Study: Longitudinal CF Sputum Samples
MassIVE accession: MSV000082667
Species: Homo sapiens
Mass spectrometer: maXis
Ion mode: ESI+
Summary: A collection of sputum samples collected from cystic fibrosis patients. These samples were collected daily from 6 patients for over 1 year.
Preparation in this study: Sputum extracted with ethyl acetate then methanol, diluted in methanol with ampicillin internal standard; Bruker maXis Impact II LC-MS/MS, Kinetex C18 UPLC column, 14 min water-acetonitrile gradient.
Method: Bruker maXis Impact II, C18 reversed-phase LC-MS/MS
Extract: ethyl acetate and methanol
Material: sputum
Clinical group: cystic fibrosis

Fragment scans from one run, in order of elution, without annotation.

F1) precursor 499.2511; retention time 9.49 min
89.0516 = 41; 123.0359 = 100; 123.0776 = 45; 123.1139 = 40; 137.0548 = 70; 179.1028 = 42; 181.0830 = 64; 195.0982 = 36; 223.0945 = 38; 251.1214 = 41; 255.1202 = 53

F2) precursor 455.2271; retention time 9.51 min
109.0960 = 37; 121.0583 = 90; 123.0360 = 75; 137.0536 = 100; 181.0814 = 94; 193.0802 = 80; 197.0811 = 36; 211.0944 = 53; 237.1075 = 37; 267.1193 = 88

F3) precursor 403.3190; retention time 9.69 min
97.0598 = 4; 101.0566 = 5; 123.0389 = 12; 153.0884 = 6; 209.0800 = 4; 403.3191 = 100

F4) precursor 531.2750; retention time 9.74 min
119.0829 = 100; 120.0855 = 12; 123.0389 = 14; 123.0791 = 5; 129.0559 = 5; 133.0616 = 23; 163.0707 = 5; 181.0835 = 4; 209.0773 = 6; 219.1336 = 7; 267.1263 = 5; 529.3781 = 5

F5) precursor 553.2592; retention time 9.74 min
109.0986 = 7; 113.0552 = 5; 123.0398 = 12; 137.0577 = 6; 181.0830 = 8; 191.0270 = 5; 193.0833 = 9; 197.0763 = 5; 209.0755 = 5; 221.1175 = 9; 239.1242 = 5; 251.1240 = 5; 265.1801 = 6; 293.1697 = 5; 311.1506 = 5; 419.1988 = 5; 550.6306 = 6; 553.2568 = 100

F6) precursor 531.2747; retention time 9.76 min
91.0498 = 7; 97.0612 = 6; 109.0968 = 6; 119.0823 = 100; 120.0832 = 11; 123.0387 = 7; 123.1017 = 5; 133.0623 = 16; 135.0780 = 8; 145.1019 = 4; 255.1233 = 5; 263.1255 = 6; 267.1255 = 7; 271.1161 = 5; 279.1270 = 5; 473.3608 = 4; 529.3524 = 5; 529.3849 = 8

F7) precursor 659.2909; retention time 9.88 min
123.0376 = 6; 137.0501 = 4; 181.0821 = 4; 195.0984 = 4; 255.1197 = 5; 279.1157 = 5; 319.1901 = 5; 323.1466 = 5; 329.1630 = 5; 391.1657 = 4; 403.3215 = 5; 583.2680 = 5; 657.4323 = 4; 659.2885 = 100

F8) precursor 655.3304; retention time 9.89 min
95.0815 = 4; 123.0383 = 10; 123.0757 = 6; 137.0532 = 6; 147.1140 = 7; 165.0451 = 4; 181.0840 = 6; 183.0611 = 5; 197.0786 = 5; 223.0909 = 5; 237.1058 = 8; 251.1238 = 6; 255.1144 = 9; 295.1516 = 6; 297.1339 = 4; 311.1493 = 5; 337.0230 = 14; 339.1422 = 5; 393.0896 = 23; 394.0955 = 6; 525.1805 = 40; 526.1874 = 8; 581.2449 = 100; 582.2485 = 26; 583.2512 = 8; 637.3062 = 49; 638.3075 = 18

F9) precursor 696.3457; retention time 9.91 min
123.0395 = 8; 137.0531 = 5; 181.0826 = 5; 337.0224 = 18; 391.1751 = 4; 393.0879 = 17; 525.1816 = 17; 581.2434 = 55; 582.2410 = 15; 583.2458 = 6; 637.3007 = 18; 638.3087 = 10; 659.2899 = 100; 660.2902 = 26

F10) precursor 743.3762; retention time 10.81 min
99.0413 = 6; 123.0389 = 18; 124.0403 = 6; 137.0550 = 12; 177.0891 = 6; 179.0682 = 6; 181.0835 = 6; 183.0629 = 6; 184.0721 = 100; 195.0981 = 8; 197.0780 = 5; 209.0801 = 13; 221.1155 = 8; 223.0972 = 8; 251.0950 = 6; 251.1257 = 5; 253.1055 = 6; 255.1207 = 10; 263.1304 = 7; 271.1199 = 7; 295.1541 = 7; 325.1648 = 6; 349.1566 = 5; 353.1627 = 7; 367.1724 = 7; 369.1901 = 6; 381.1895 = 9; 399.2002 = 6

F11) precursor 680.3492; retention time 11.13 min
223.0505 = 10; 271.2041 = 4; 279.1146 = 17; 335.1776 = 8; 453.1244 = 10; 509.1869 = 31; 510.1898 = 6; 565.2490 = 8; 621.3125 = 7; 643.2936 = 100; 644.2964 = 21

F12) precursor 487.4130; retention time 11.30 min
95.0813 = 4; 123.0372 = 6; 137.0547 = 6; 165.0486 = 4; 181.0809 = 5; 195.0975 = 4; 197.0736 = 3; 209.0778 = 4; 239.0892 = 7; 239.1191 = 4; 256.1289 = 3; 267.1167 = 5; 297.1328 = 3; 485.3342 = 3; 485.4000 = 10; 487.4142 = 100

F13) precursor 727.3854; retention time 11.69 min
123.0389 = 18; 137.0553 = 8; 165.0496 = 7; 177.0859 = 6; 179.0678 = 8; 181.0796 = 13; 182.0804 = 6; 183.0629 = 10; 184.0724 = 100; 193.0823 = 6; 195.0989 = 16; 197.0744 = 7; 209.0761 = 14; 237.1106 = 13; 239.0864 = 6; 239.1293 = 6; 253.1039 = 7; 255.1177 = 6; 267.1241 = 12; 279.1203 = 7; 329.1598 = 10; 337.2789 = 7; 353.1899 = 6; 367.1640 = 8; 367.2089 = 7; 369.1813 = 6; 399.2055 = 12; 409.1806 = 6

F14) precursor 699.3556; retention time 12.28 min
123.0385 = 100; 137.0574 = 57; 179.0667 = 49; 181.0816 = 49; 193.0815 = 29; 195.0985 = 34; 197.0794 = 31; 209.0788 = 52; 211.0908 = 28; 223.0925 = 44; 237.1118 = 52; 239.1205 = 29; 253.1077 = 41; 255.1195 = 29; 267.1192 = 55; 311.1497 = 29; 313.1653 = 31; 323.1528 = 27; 329.1573 = 42; 339.1444 = 30; 341.1604 = 43; 353.1990 = 31; 367.1745 = 28; 379.1687 = 36; 381.1774 = 29; 385.1815 = 52; 397.1895 = 44; 697.6161 = 41

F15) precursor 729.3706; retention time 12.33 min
123.0376 = 45; 137.0539 = 26; 181.0820 = 24; 183.0612 = 11; 184.0710 = 100; 195.0943 = 10; 197.0763 = 14; 223.0957 = 17; 235.1298 = 9; 237.1065 = 13; 251.1254 = 12; 253.1059 = 11; 255.1183 = 30; 265.1393 = 10; 267.1186 = 10; 295.1485 = 12; 311.1459 = 11; 313.1636 = 15; 325.1717 = 12; 329.1578 = 13; 343.1763 = 13; 367.1695 = 9; 369.1890 = 13; 371.1706 = 11; 385.1873 = 13; 387.2016 = 22; 685.4346 = 15; 727.5756 = 13

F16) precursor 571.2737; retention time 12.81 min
121.0592 = 52; 123.0395 = 100; 137.0541 = 64; 165.0517 = 24; 179.0683 = 25; 181.0840 = 52; 183.0639 = 25; 193.0817 = 27; 195.0957 = 39; 196.0660 = 20; 197.0760 = 51; 209.0775 = 52; 221.1170 = 19; 223.0916 = 27; 235.0976 = 19; 237.1091 = 28; 251.1262 = 33; 253.1059 = 30; 253.1347 = 17; 255.1192 = 30; 267.1224 = 22; 279.1197 = 28; 313.1615 = 23; 323.1525 = 18; 325.1511 = 21; 327.1429 = 20; 329.1582 = 38; 569.4890 = 29

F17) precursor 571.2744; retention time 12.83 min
121.0594 = 44; 123.0390 = 100; 137.0551 = 47; 165.0499 = 15; 179.0697 = 15; 181.0823 = 32; 183.0628 = 18; 193.0825 = 25; 195.0988 = 45; 197.0758 = 17; 209.0755 = 25; 211.0924 = 15; 221.1127 = 24; 223.0935 = 19; 237.1093 = 31; 249.1122 = 17; 251.1270 = 24; 255.1233 = 22; 279.1167 = 14; 295.1101 = 19; 295.1502 = 16; 313.1626 = 16; 325.1693 = 18; 329.1576 = 18; 353.1546 = 15; 367.1683 = 13; 569.3139 = 15; 569.4952 = 31

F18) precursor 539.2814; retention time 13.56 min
123.0389 = 10; 137.0538 = 5; 181.0826 = 6; 193.0803 = 5; 207.0974 = 4; 251.1263 = 4; 281.2944 = 11; 282.2798 = 100; 283.2829 = 19; 295.1498 = 5; 299.3068 = 10

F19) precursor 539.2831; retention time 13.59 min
123.0389 = 18; 137.0553 = 9; 179.1011 = 6; 181.0812 = 11; 195.1003 = 8; 209.0815 = 5; 221.1134 = 5; 223.0918 = 9; 237.1139 = 7; 251.1253 = 4; 265.1034 = 6; 267.1232 = 5; 279.1180 = 11; 281.2941 = 15; 282.2791 = 100; 283.2841 = 19; 291.1608 = 5; 295.1532 = 12; 299.3066 = 18; 351.1805 = 7; 539.2858 = 5

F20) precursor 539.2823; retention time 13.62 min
123.0384 = 50; 137.0552 = 26; 163.0705 = 16; 179.0666 = 14; 181.0832 = 32; 193.0810 = 14; 195.0977 = 18; 197.0822 = 8; 205.0852 = 9; 209.0786 = 22; 221.1114 = 13; 223.0968 = 8; 235.1315 = 10; 237.1091 = 28; 251.1240 = 16; 253.1028 = 11; 253.1411 = 11; 279.1189 = 14; 281.2947 = 10; 282.2792 = 100; 283.2815 = 25; 291.1636 = 13; 293.1353 = 8; 293.1624 = 9; 295.1533 = 17; 299.3022 = 12; 307.1484 = 8; 325.1597 = 9

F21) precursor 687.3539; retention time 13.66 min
121.0609 = 9; 123.0368 = 40; 137.0544 = 26; 164.0782 = 10; 181.0821 = 21; 191.0671 = 14; 195.1010 = 21; 197.0772 = 13; 209.0778 = 14; 235.1311 = 8; 237.1087 = 21; 239.0895 = 12; 239.1237 = 14; 251.1237 = 11; 255.1215 = 26; 267.1188 = 14; 279.1541 = 10; 311.1469 = 9; 313.1655 = 11; 325.1615 = 12; 329.1582 = 19; 365.1566 = 9; 369.1856 = 16; 379.1696 = 13; 381.1882 = 13; 683.5880 = 9; 685.4344 = 100; 685.6107 = 12

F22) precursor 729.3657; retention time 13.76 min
123.0384 = 15; 137.0548 = 6; 179.0650 = 5; 181.0865 = 5; 197.0775 = 7; 221.1183 = 5; 237.1110 = 4; 251.1246 = 4; 253.1042 = 7; 255.1223 = 8; 313.1647 = 4; 323.1519 = 6; 325.1612 = 5; 329.1597 = 6; 367.1688 = 4; 369.1883 = 7; 385.1835 = 6; 685.4366 = 100; 686.4391 = 60; 687.4423 = 14; 727.5958 = 5

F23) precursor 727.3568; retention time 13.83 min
121.0585 = 9; 123.0379 = 30; 137.0542 = 34; 179.1022 = 10; 181.0812 = 11; 193.0834 = 18; 195.0963 = 18; 197.0722 = 17; 223.0878 = 12; 235.1270 = 10; 237.1102 = 29; 251.1239 = 18; 255.1182 = 27; 267.1206 = 15; 281.1400 = 9; 293.1720 = 10; 295.1513 = 17; 307.1944 = 9; 313.1629 = 12; 329.1602 = 15; 351.1460 = 10; 365.1888 = 17; 367.1738 = 15; 381.1464 = 8; 381.1854 = 15; 409.1458 = 9; 685.4371 = 100; 686.4407 = 37

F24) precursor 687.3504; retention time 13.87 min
121.0595 = 16; 123.0395 = 34; 125.0166 = 9; 137.0514 = 18; 179.0662 = 13; 181.0839 = 18; 183.0627 = 10; 193.0812 = 16; 195.0966 = 31; 197.0770 = 14; 209.0802 = 11; 211.0923 = 9; 237.1088 = 11; 251.1277 = 13; 253.1424 = 11; 255.1179 = 30; 313.1647 = 17; 323.1410 = 11; 325.1638 = 19; 327.1740 = 9; 329.1582 = 19; 341.1561 = 11; 343.1730 = 10; 367.1683 = 10; 369.1877 = 10; 381.1844 = 10; 397.1801 = 9; 685.4362 = 100
